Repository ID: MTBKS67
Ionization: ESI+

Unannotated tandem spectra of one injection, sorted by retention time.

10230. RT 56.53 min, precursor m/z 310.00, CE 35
(175.02 27) | (177.07 50) |
(180.07 19) | (202.05 105) |
(204.03 192) | (208.19 53) |
(209.09 65) | (210.11 24) |
(211.19 40) | (217.95 12) |
(225.05 18) | (239.93 33) |
(244.11 306) | (245.21 81) |
(246.06 547) | (247.05 82) |
(267.99 539) | (281.99 999)

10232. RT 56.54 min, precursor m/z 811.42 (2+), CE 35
(308.18 53) | (666.11 194) |
(666.82 48) | (680.14 783) |
(680.92 140) | (722.64 209) |
(723.40 58) | (728.25 51) |
(736.40 817) | (737.08 999) |
(788.14 257) | (788.85 64) |
(792.96 44) | (793.71 100) |
(994.39 43) | (1065.43 89) |
(1066.50 87) | (1164.50 178) |
(1165.54 214) | (1166.49 85) |
(1221.52 75) | (1222.52 86)

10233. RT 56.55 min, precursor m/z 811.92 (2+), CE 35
(308.26 32) | (666.20 92) |
(667.01 110) | (679.84 90) |
(680.64 531) | (681.38 114) |
(723.21 179) | (723.97 32) |
(728.47 73) | (736.76 462) |
(737.45 999) | (788.84 240) |
(789.48 44) | (794.09 119) |
(995.46 35) | (1066.51 64) |
(1067.53 56) | (1164.44 60) |
(1165.46 131) | (1166.52 160) |
(1222.49 49) | (1223.49 72)

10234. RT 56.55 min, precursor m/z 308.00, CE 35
(106.24 10) | (175.11 86) |
(180.19 30) | (202.02 282) |
(208.09 90) | (209.19 84) |
(216.06 23) | (223.05 19) |
(238.06 28) | (244.08 926) |
(245.09 103) | (265.94 499) |
(280.00 999)

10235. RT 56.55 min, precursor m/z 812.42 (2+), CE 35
(308.19 46) | (666.48 109) |
(667.43 95) | (680.41 268) |
(681.11 447) | (681.83 66) |
(723.85 121) | (728.49 57) |
(729.37 45) | (737.03 605) |
(737.97 999) | (789.26 172) |
(794.27 64) | (795.00 135) |
(1066.34 69) | (1067.42 48) |
(1165.58 78) | (1166.57 114) |
(1167.59 94) | (1222.59 57) |
(1223.55 47) | (1224.59 50)

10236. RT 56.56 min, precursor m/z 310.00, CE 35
(175.05 31) | (176.19 10) |
(177.10 44) | (180.18 22) |
(182.20 14) | (202.00 103) |
(203.09 12) | (204.03 193) |
(208.10 50) | (209.12 68) |
(210.12 25) | (211.17 32) |
(218.14 12) | (225.06 14) |
(239.91 26) | (244.08 276) |
(245.16 101) | (246.07 582) |
(247.10 93) | (267.98 428) |
(281.92 999)

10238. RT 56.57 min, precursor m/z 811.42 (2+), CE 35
(666.14 132) | (666.96 36) |
(680.15 562) | (680.95 84) |
(722.30 42) | (723.03 98) |
(727.96 66) | (736.68 999) |
(737.41 165) | (787.78 57) |
(788.52 151) | (793.01 54) |
(793.79 83) | (802.09 33) |
(994.42 39) | (1065.47 59) |
(1066.49 49) | (1164.52 144) |
(1165.48 137) | (1166.47 32) |
(1221.52 58) | (1222.53 72)

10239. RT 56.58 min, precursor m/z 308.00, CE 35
(106.07 11) | (175.10 75) |
(180.14 28) | (202.07 253) |
(208.11 54) | (209.15 100) |
(216.17 15) | (223.08 18) |
(238.04 28) | (239.97 11) |
(244.09 866) | (245.18 133) |
(266.02 490) | (279.97 999)

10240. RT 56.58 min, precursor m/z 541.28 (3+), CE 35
(453.74 11) | (456.24 16) |
(482.02 10) | (491.31 152) |
(497.88 46) | (509.19 13) |
(509.81 76) | (524.67 14) |
(525.59 44) | (582.88 22) |
(626.32 22) | (679.95 51) |
(736.49 999) | (737.33 18) |
(808.29 12)

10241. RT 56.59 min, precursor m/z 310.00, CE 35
(175.00 32) | (177.06 65) |
(180.13 18) | (202.07 75) |
(204.02 189) | (208.16 55) |
(209.08 54) | (210.12 25) |
(211.05 37) | (216.11 12) |
(224.94 23) | (240.01 27) |
(244.07 268) | (245.14 73) |
(246.09 556) | (247.17 73) |
(267.97 467) | (281.97 999)

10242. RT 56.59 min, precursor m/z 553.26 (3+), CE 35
(425.83 217) | (451.20 182) |
(457.03 226) | (468.02 120) |
(473.81 125) | (481.40 171) |
(519.73 157) | (532.40 131) |
(541.68 324) | (542.40 137) |
(575.42 355) | (621.96 250) |
(631.76 412) | (632.43 296) |
(676.50 407) | (680.51 126) |
(682.34 145) | (690.42 999) |
(691.32 122) | (701.52 192) |
(725.04 143) | (747.06 181)

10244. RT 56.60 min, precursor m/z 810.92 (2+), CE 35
(308.25 52) | (666.02 215) |
(679.78 604) | (680.42 509) |
(722.63 226) | (727.50 108) |
(736.24 999) | (736.89 819) |
(787.84 255) | (788.51 165) |
(793.10 136) | (793.84 75) |
(801.80 48) | (994.26 50) |
(995.46 51) | (1065.43 127) |
(1066.41 74) | (1164.54 333) |
(1165.62 137) | (1166.55 49) |
(1221.55 144) | (1222.55 80)

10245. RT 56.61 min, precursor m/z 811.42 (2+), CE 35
(308.23 37) | (666.18 182) |
(666.96 42) | (671.68 32) |
(680.21 518) | (680.92 217) |
(722.75 139) | (723.43 40) |
(728.05 65) | (736.69 999) |
(737.40 363) | (788.53 275) |
(793.78 82) | (994.53 32) |
(1065.39 54) | (1066.52 79) |
(1164.54 107) | (1165.60 168) |
(1166.50 56) | (1221.70 38) |
(1222.63 76) | (1223.67 35)

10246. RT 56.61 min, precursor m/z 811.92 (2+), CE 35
(666.16 71) | (666.92 119) |
(679.91 118) | (680.67 506) |
(681.45 103) | (722.73 64) |
(723.61 152) | (728.45 92) |
(736.82 469) | (737.45 999) |
(788.79 194) | (789.47 56) |
(794.07 129) | (995.45 53) |
(1065.39 39) | (1066.48 53) |
(1067.50 52) | (1164.58 56) |
(1165.57 139) | (1166.57 153) |
(1222.54 59) | (1223.46 60)

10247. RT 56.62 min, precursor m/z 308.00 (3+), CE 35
(175.05 76) | (180.19 31) |
(202.09 255) | (208.14 82) |
(209.15 98) | (216.14 35) |
(223.04 24) | (238.01 34) |
(244.04 875) | (245.05 135) |
(265.88 507) | (279.99 999)

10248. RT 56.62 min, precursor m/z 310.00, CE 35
(175.14 22) | (177.06 51) |
(180.08 37) | (182.08 10) |
(202.06 93) | (204.06 198) |
(208.16 44) | (209.19 54) |
(210.13 27) | (211.22 30) |
(217.98 19) | (224.98 20) |
(240.04 32) | (244.08 319) |
(245.11 53) | (246.04 583) |
(247.06 76) | (268.00 499) |
(282.02 999)

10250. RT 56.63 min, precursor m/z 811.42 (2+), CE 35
(456.26 20) | (666.19 192) |
(680.19 405) | (681.04 128) |
(722.83 112) | (723.60 37) |
(728.02 67) | (736.90 999) |
(737.83 54) | (788.27 134) |
(788.95 84) | (793.78 59) |
(994.42 53) | (1065.56 28) |
(1066.39 69) | (1148.94 22) |
(1164.51 70) | (1165.52 126) |
(1166.62 46) | (1221.72 25) |
(1222.59 59) | (1223.52 24)

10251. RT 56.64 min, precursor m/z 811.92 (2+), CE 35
(665.85 46) | (666.68 146) |
(680.16 276) | (680.96 512) |
(722.68 68) | (723.60 143) |
(728.20 58) | (736.75 491) |
(737.44 999) | (788.92 299) |
(793.85 72) | (794.55 62) |
(995.49 40) | (1066.44 49) |
(1067.43 57) | (1164.51 69) |
(1165.54 131) | (1166.56 163) |
(1167.68 35) | (1221.64 34) |
(1222.64 57) | (1223.56 53)

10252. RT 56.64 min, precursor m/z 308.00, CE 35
(175.11 79) | (180.05 33) |
(201.99 267) | (208.05 79) |
(209.17 96) | (216.14 24) |
(223.05 21) | (237.95 28) |
(244.03 845) | (245.11 130) |
(265.96 473) | (280.01 999)

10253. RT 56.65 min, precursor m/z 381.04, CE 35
(312.01 338) | (312.99 999)

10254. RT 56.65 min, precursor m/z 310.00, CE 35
(175.08 26) | (176.95 51) |
(180.25 30) | (182.07 25) |
(202.05 112) | (204.05 215) |
(208.10 36) | (209.11 72) |
(210.18 36) | (211.20 19) |
(224.98 18) | (240.03 34) |
(244.04 272) | (245.18 42) |
(246.05 598) | (247.07 89) |
(267.93 495) | (282.01 999)

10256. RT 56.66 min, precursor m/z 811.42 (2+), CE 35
(665.72 27) | (666.52 147) |
(680.21 512) | (680.93 183) |
(722.95 173) | (728.12 63) |
(736.75 999) | (737.47 283) |
(788.31 168) | (788.97 76) |
(793.61 83) | (794.41 25) |
(994.48 25) | (995.42 41) |
(1065.49 35) | (1066.39 54) |
(1164.50 95) | (1165.47 205) |
(1166.52 69) | (1221.52 26) |
(1222.50 85) | (1223.53 25)

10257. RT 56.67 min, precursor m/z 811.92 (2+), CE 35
(665.78 34) | (666.72 153) |
(667.40 43) | (680.19 261) |
(680.97 576) | (722.79 72) |
(723.52 164) | (728.49 66) |
(736.90 715) | (737.56 999) |
(738.51 36) | (788.95 297) |
(794.08 143) | (995.35 37) |
(1066.46 62) | (1067.52 65) |
(1164.64 74) | (1165.57 127) |
(1166.60 200) | (1167.59 33) |
(1222.61 76) | (1223.54 77)

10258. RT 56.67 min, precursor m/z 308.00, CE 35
(106.22 14) | (174.98 87) |
(180.13 35) | (202.09 279) |
(208.27 66) | (209.20 87) |
(216.14 27) | (223.04 19) |
(237.99 42) | (244.10 885) |
(245.16 120) | (265.92 472) |
(280.02 999)

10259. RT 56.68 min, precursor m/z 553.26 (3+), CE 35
(425.80 361) | (456.88 350) |
(468.25 224) | (481.15 208) |
(490.04 209) | (519.83 238) |
(529.33 185) | (532.26 196) |
(533.43 412) | (538.43 366) |
(541.59 468) | (575.37 543) |
(621.97 472) | (630.67 261) |
(631.99 967) | (676.54 597) |
(681.77 376) | (682.66 219) |
(690.29 999) | (691.02 776) |
(701.58 483) | (733.39 221)

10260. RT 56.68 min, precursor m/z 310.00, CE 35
(175.03 27) | (177.07 47) |
(180.23 22) | (182.14 21) |
(202.14 110) | (203.42 12) |
(204.10 186) | (208.16 44) |
(209.17 67) | (210.17 23) |
(211.08 31) | (218.15 12) |
(225.06 24) | (240.09 21) |
(244.03 285) | (245.02 59) |
(246.07 548) | (247.12 91) |
(268.01 443) | (282.02 999)

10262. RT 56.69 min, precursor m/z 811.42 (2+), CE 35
(666.22 128) | (666.92 31) |
(680.25 503) | (680.94 150) |
(723.00 179) | (727.68 31) |
(728.47 29) | (736.40 212) |
(737.14 999) | (788.43 273) |
(793.30 42) | (793.97 57) |
(802.07 25) | (994.37 25) |
(995.34 39) | (1065.34 39) |
(1066.45 69) | (1164.48 82) |
(1165.48 155) | (1166.50 37) |
(1221.51 36) | (1222.45 93)

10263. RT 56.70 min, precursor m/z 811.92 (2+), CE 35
(666.17 67) | (667.05 120) |
(680.00 153) | (680.91 549) |
(723.14 163) | (723.94 60) |
(729.08 53) | (736.66 253) |
(737.42 999) | (738.47 38) |
(788.98 209) | (794.21 109) |
(802.37 35) | (996.37 35) |
(1066.47 49) | (1067.47 60) |
(1164.61 68) | (1165.64 111) |
(1166.57 138) | (1167.55 42) |
(1222.44 37) | (1223.51 81)

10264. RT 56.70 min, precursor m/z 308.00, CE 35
(106.14 13) | (175.04 89) |
(180.05 46) | (202.00 288) |
(208.12 76) | (209.22 105) |
(216.14 28) | (222.97 23) |
(238.08 26) | (244.04 917) |
(245.13 119) | (265.98 467) |
(280.01 999)

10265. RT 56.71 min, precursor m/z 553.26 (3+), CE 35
(332.78 132) | (417.20 130) |
(425.76 141) | (436.91 148) |
(451.41 218) | (475.29 125) |
(480.63 112) | (481.58 125) |
(489.36 171) | (505.73 149) |
(536.08 117) | (541.88 171) |
(575.41 999) | (610.76 198) |
(631.77 341) | (632.74 331) |
(676.40 265) | (680.54 112) |
(690.25 638) | (691.36 344) |
(701.42 191) | (821.36 165)

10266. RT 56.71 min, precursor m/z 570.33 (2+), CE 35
(408.45 20) | (440.20 15) |
(449.00 23) | (482.71 23) |
(483.45 19) | (491.97 57) |
(505.98 78) | (539.52 77) |
(541.50 999) | (548.36 28) |
(556.52 12) | (561.57 151) |
(872.49 11)

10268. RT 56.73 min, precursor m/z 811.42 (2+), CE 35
(665.84 48) | (666.52 174) |
(671.67 31) | (680.31 468) |
(681.00 92) | (722.72 131) |
(728.07 74) | (736.30 170) |
(737.09 999) | (788.28 162) |
(789.03 66) | (793.46 52) |
(801.96 31) | (995.44 33) |
(1065.70 49) | (1066.52 51) |
(1164.50 85) | (1165.45 146) |
(1166.49 56) | (1221.58 45) |
(1222.53 82) | (1223.61 42)

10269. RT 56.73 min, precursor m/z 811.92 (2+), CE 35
(666.14 95) | (666.96 126) |
(680.17 323) | (680.92 467) |
(722.72 62) | (723.45 123) |
(728.57 52) | (736.47 179) |
(737.21 999) | (737.92 186) |
(788.72 226) | (789.43 53) |
(793.75 63) | (794.36 51) |
(995.37 49) | (1066.43 55) |
(1067.40 58) | (1164.51 70) |
(1165.49 133) | (1166.50 134) |
(1222.56 63) | (1223.49 69)

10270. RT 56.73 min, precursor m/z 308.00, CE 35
(175.08 70) | (180.19 35) |
(202.11 262) | (208.12 84) |
(209.17 75) | (216.14 12) |
(223.01 20) | (237.97 33) |
(244.08 850) | (245.10 140) |
(265.89 523) | (279.99 999)

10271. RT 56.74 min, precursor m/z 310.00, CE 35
(175.10 25) | (177.06 62) |
(180.14 21) | (202.05 86) |
(204.08 184) | (208.18 52) |
(209.13 60) | (210.15 26) |
(211.22 25) | (218.17 18) |
(225.06 26) | (239.99 29) |
(244.09 285) | (245.18 81) |
(246.06 573) | (247.06 83) |
(267.89 527) | (282.01 999)

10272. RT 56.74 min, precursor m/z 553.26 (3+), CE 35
(451.16 214) | (456.97 164) |
(467.64 114) | (481.31 192) |
(489.31 193) | (498.29 107) |
(529.33 155) | (531.99 150) |
(532.92 143) | (533.73 197) |
(539.19 108) | (541.69 293) |
(575.40 157) | (621.59 170) |
(622.50 181) | (632.00 703) |
(676.36 351) | (681.81 179) |
(690.17 999) | (691.01 544) |
(701.44 285) | (733.20 237)

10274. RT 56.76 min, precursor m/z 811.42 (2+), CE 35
(438.86 29) | (666.19 144) |
(666.89 57) | (679.70 109) |
(680.45 590) | (722.75 103) |
(723.48 67) | (727.76 55) |
(736.80 999) | (737.54 311) |
(788.46 205) | (793.63 80) |
(794.45 25) | (801.90 36) |
(995.37 42) | (1065.44 41) |
(1066.48 70) | (1164.60 82) |
(1165.51 163) | (1166.47 51) |
(1222.52 74) | (1223.57 28)

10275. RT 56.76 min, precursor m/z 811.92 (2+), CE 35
(666.11 70) | (666.96 91) |
(680.58 495) | (681.33 88) |
(722.75 41) | (723.54 106) |
(728.26 52) | (737.10 999) |
(737.87 188) | (789.01 196) |
(793.77 45) | (794.54 67) |
(802.49 36) | (995.46 34) |
(1066.43 54) | (1067.48 48) |
(1164.48 48) | (1165.49 95) |
(1166.49 124) | (1167.53 27) |
(1222.60 34) | (1223.59 55)

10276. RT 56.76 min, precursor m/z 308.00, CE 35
(175.12 86) | (180.15 29) |
(202.02 272) | (208.13 70) |
(209.16 80) | (216.05 27) |
(223.00 24) | (237.93 42) |
(244.07 869) | (245.12 121) |
(265.98 490) | (279.99 999)

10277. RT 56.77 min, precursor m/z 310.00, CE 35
(175.06 32) | (177.02 63) |
(180.10 15) | (182.25 11) |
(202.10 83) | (204.03 193) |
(208.16 53) | (209.19 67) |
(210.25 29) | (211.09 23) |
(218.08 14) | (225.06 16) |
(239.99 39) | (242.05 14) |
(244.02 290) | (245.29 86) |
(246.03 512) | (247.15 94) |
(267.91 512) | (282.00 999)

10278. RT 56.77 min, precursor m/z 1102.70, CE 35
(485.26 198) | (486.28 259) |
(487.25 73) | (505.42 42) |
(607.35 41) | (608.39 182) |
(633.28 58) | (647.27 216) |
(648.35 309) | (665.22 938) |
(666.22 999) | (746.36 39) |
(747.06 39) | (834.30 56) |
(835.40 51) | (860.48 94) |
(892.10 98) | (892.93 53) |
(971.59 71) | (1044.51 227) |
(1074.02 46) | (1084.58 661)

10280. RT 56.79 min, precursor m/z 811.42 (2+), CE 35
(308.16 50) | (666.07 102) |
(666.86 72) | (680.19 544) |
(680.86 186) | (722.83 189) |
(723.51 88) | (727.79 74) |
(728.60 45) | (736.71 999) |
(737.57 494) | (788.52 229) |
(793.38 149) | (794.14 48) |
(1065.76 70) | (1066.61 104) |
(1067.52 45) | (1164.55 138) |
(1165.47 218) | (1166.71 107) |
(1222.70 47) | (1359.65 42)

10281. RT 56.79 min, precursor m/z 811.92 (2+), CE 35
(666.19 84) | (667.00 106) |
(672.04 33) | (679.84 113) |
(680.66 589) | (681.42 90) |
(723.30 200) | (728.18 35) |
(736.75 469) | (737.47 999) |
(788.92 259) | (794.03 125) |
(802.58 35) | (1065.49 39) |
(1066.52 63) | (1067.55 60) |
(1164.47 58) | (1165.55 136) |
(1166.54 178) | (1167.65 34) |
(1222.53 50) | (1223.55 77)

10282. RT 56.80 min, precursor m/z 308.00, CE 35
(175.05 87) | (180.21 35) |
(202.05 273) | (208.15 72) |
(209.20 78) | (216.17 23) |
(223.11 26) | (238.00 26) |
(244.10 853) | (245.08 117) |
(265.97 543) | (279.98 999)

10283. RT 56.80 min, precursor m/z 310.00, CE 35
(175.12 26) | (177.15 59) |
(180.08 23) | (202.01 99) |
(204.08 185) | (208.12 33) |
(209.14 52) | (210.19 33) |
(211.12 30) | (218.22 11) |
(225.00 18) | (240.10 29) |
(244.09 267) | (245.95 611) |
(247.16 85) | (267.92 467) |
(281.94 999)

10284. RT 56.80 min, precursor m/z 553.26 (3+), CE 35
(425.82 362) | (451.60 284) |
(457.03 353) | (460.56 190) |
(481.25 255) | (504.69 190) |
(527.47 170) | (529.67 169) |
(532.06 149) | (533.69 342) |
(541.65 556) | (575.42 507) |
(622.00 401) | (623.18 150) |
(630.40 211) | (631.98 999) |
(632.94 177) | (676.29 356) |
(690.30 941) | (691.03 791) |
(701.48 421) | (733.11 489)

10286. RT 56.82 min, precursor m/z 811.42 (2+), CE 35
(439.09 26) | (666.16 154) |
(666.88 38) | (679.81 121) |
(680.48 621) | (722.39 39) |
(723.05 159) | (727.92 45) |
(736.71 999) | (737.40 398) |
(788.54 273) | (793.60 105) |
(802.03 33) | (995.40 30) |
(1065.53 48) | (1066.50 77) |
(1067.51 26) | (1164.54 98) |
(1165.50 220) | (1166.57 44) |
(1221.52 26) | (1222.56 89)

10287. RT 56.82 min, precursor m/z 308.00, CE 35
(175.12 96) | (180.18 38) |
(202.04 267) | (208.11 73) |
(209.16 83) | (216.13 28) |
(223.09 20) | (238.02 17) |
(244.07 839) | (245.14 94) |
(265.96 430) | (279.98 999)

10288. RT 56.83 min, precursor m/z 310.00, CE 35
(174.91 30) | (177.06 43) |
(180.23 27) | (182.10 13) |
(202.02 97) | (204.02 174) |
(208.16 45) | (209.13 61) |
(210.09 28) | (211.17 33) |
(218.14 17) | (225.03 26) |
(240.08 25) | (244.04 284) |
(245.97 647) | (247.16 67) |
(267.95 503) | (282.02 999)

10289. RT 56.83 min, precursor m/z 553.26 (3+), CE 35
(451.14 109) | (460.68 126) |
(474.09 107) | (518.76 136) |
(527.94 197) | (529.59 235) |
(538.22 205) | (541.50 268) |
(542.51 189) | (575.27 257) |
(575.93 172) | (583.23 100) |
(622.14 114) | (623.07 107) |
(631.87 340) | (676.74 127) |
(681.80 106) | (690.41 999) |
(691.33 211) | (701.53 128) |
(733.00 296) | (746.88 101)

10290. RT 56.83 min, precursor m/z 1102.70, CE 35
(339.16 50) | (485.22 180) |
(486.34 233) | (505.36 76) |
(514.12 48) | (598.58 43) |
(607.36 94) | (608.21 70) |
(638.48 41) | (647.29 217) |
(648.36 180) | (665.22 612) |
(666.20 999) | (874.49 43) |
(891.72 71) | (892.47 77) |
(893.42 83) | (971.52 73) |
(989.54 45) | (1044.39 241) |
(1074.95 39) | (1084.59 466)

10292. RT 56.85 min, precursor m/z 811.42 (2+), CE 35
(456.25 28) | (658.63 33) |
(666.38 253) | (680.24 653) |
(680.94 192) | (682.06 36) |
(722.93 210) | (728.54 66) |
(736.69 999) | (737.48 406) |
(788.46 242) | (789.39 38) |
(793.62 95) | (995.48 52) |
(1065.51 50) | (1066.43 85) |
(1164.55 92) | (1165.51 220) |
(1166.58 57) | (1221.66 39) |
(1222.65 65) | (1223.65 36)

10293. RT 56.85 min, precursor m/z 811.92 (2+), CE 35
(666.22 81) | (666.99 102) |
(680.19 193) | (680.88 419) |
(722.78 55) | (723.41 90) |
(724.07 44) | (728.91 38) |
(737.13 999) | (738.06 203) |
(788.91 255) | (794.23 93) |
(802.67 44) | (1066.48 46) |
(1067.46 38) | (1164.58 54) |
(1165.49 86) | (1166.54 151) |
(1167.69 32) | (1221.49 32) |
(1222.57 53) | (1223.48 57)

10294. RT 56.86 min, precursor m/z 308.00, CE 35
(106.21 11) | (175.02 76) |
(180.19 38) | (202.05 306) |
(208.12 76) | (209.26 89) |
(216.09 17) | (223.07 23) |
(237.98 23) | (244.09 861) |
(245.07 112) | (265.95 475) |
(279.99 999)

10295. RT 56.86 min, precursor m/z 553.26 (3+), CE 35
(425.96 186) | (451.49 122) |
(457.04 193) | (481.31 151) |
(528.39 133) | (529.44 123) |
(531.89 114) | (533.39 175) |
(538.33 251) | (541.79 346) |
(575.22 224) | (575.87 220) |
(621.92 225) | (631.98 509) |
(676.39 288) | (677.51 128) |
(681.60 166) | (690.43 999) |
(691.42 180) | (701.54 143) |
(733.05 279) | (746.91 156)

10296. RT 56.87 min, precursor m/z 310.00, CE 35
(175.03 30) | (177.02 69) |
(180.17 30) | (182.26 15) |
(202.11 99) | (204.02 203) |
(208.09 46) | (209.13 62) |
(210.14 19) | (211.21 29) |
(225.04 22) | (239.97 24) |
(244.09 329) | (245.43 107) |
(246.06 557) | (247.10 81) |
(267.91 509) | (281.99 999)

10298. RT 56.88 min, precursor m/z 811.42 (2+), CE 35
(308.12 25) | (666.09 125) |
(666.93 37) | (680.11 511) |
(680.86 82) | (722.67 141) |
(727.96 62) | (736.61 999) |
(737.43 198) | (787.91 97) |
(788.57 115) | (793.22 62) |
(793.97 64) | (801.76 32) |
(994.38 31) | (1065.45 71) |
(1066.52 47) | (1164.48 145) |
(1165.54 137) | (1166.58 41) |
(1221.51 62) | (1222.53 61)

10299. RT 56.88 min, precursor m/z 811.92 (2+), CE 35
(666.19 102) | (666.85 150) |
(679.95 105) | (680.73 524) |
(681.53 103) | (722.71 53) |
(723.55 168) | (728.17 60) |
(736.55 249) | (737.22 999) |
(737.93 241) | (788.96 302) |
(794.10 144) | (802.66 44) |
(995.41 39) | (1066.52 76) |
(1067.47 69) | (1164.42 64) |
(1165.43 146) | (1166.54 191) |
(1222.82 57) | (1223.62 62)

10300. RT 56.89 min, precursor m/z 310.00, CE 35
(175.05 31) | (177.17 38) |
(180.17 20) | (202.02 85) |
(204.09 165) | (208.12 43) |
(209.12 48) | (210.11 24) |
(211.12 21) | (225.06 20) |
(239.97 26) | (244.06 295) |
(245.09 47) | (246.09 530) |
(247.18 80) | (267.94 497) |
(281.99 999)

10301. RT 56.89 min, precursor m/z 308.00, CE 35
(175.08 84) | (180.17 30) |
(202.10 307) | (208.11 92) |
(209.20 112) | (216.17 28) |
(222.95 23) | (238.00 28) |
(244.03 951) | (245.11 91) |
(265.94 547) | (280.02 999)

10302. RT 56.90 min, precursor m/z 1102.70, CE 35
(340.26 61) | (391.38 77) |
(485.25 148) | (486.24 205) |
(487.14 94) | (514.26 55) |
(598.29 54) | (607.40 52) |
(647.28 193) | (648.21 239) |
(665.27 824) | (666.25 999) |
(746.25 121) | (834.32 43) |
(875.06 58) | (892.42 71) |
(893.27 49) | (971.34 61) |
(989.40 54) | (1043.83 94) |
(1044.46 256) | (1084.54 455)

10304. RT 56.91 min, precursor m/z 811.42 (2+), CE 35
(308.26 35) | (665.92 74) |
(666.64 118) | (680.22 531) |
(680.95 138) | (722.76 133) |
(727.70 36) | (728.43 40) |
(736.75 999) | (737.55 300) |
(788.52 204) | (793.25 56) |
(794.05 66) | (995.45 39) |
(1065.47 47) | (1066.47 66) |
(1164.57 94) | (1165.54 185) |
(1166.52 54) | (1221.65 48) |
(1222.56 75) | (1223.60 34)

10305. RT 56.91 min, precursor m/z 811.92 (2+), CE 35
(657.71 21) | (665.86 53) |
(666.75 104) | (667.53 24) |
(680.11 189) | (680.93 343) |
(723.28 123) | (728.47 38) |
(737.15 999) | (738.03 111) |
(788.92 196) | (794.20 149) |
(995.48 21) | (1065.48 23) |
(1066.40 32) | (1067.45 43) |
(1164.55 43) | (1165.57 103) |
(1166.54 121) | (1167.46 46) |
(1222.75 45) | (1223.61 43)
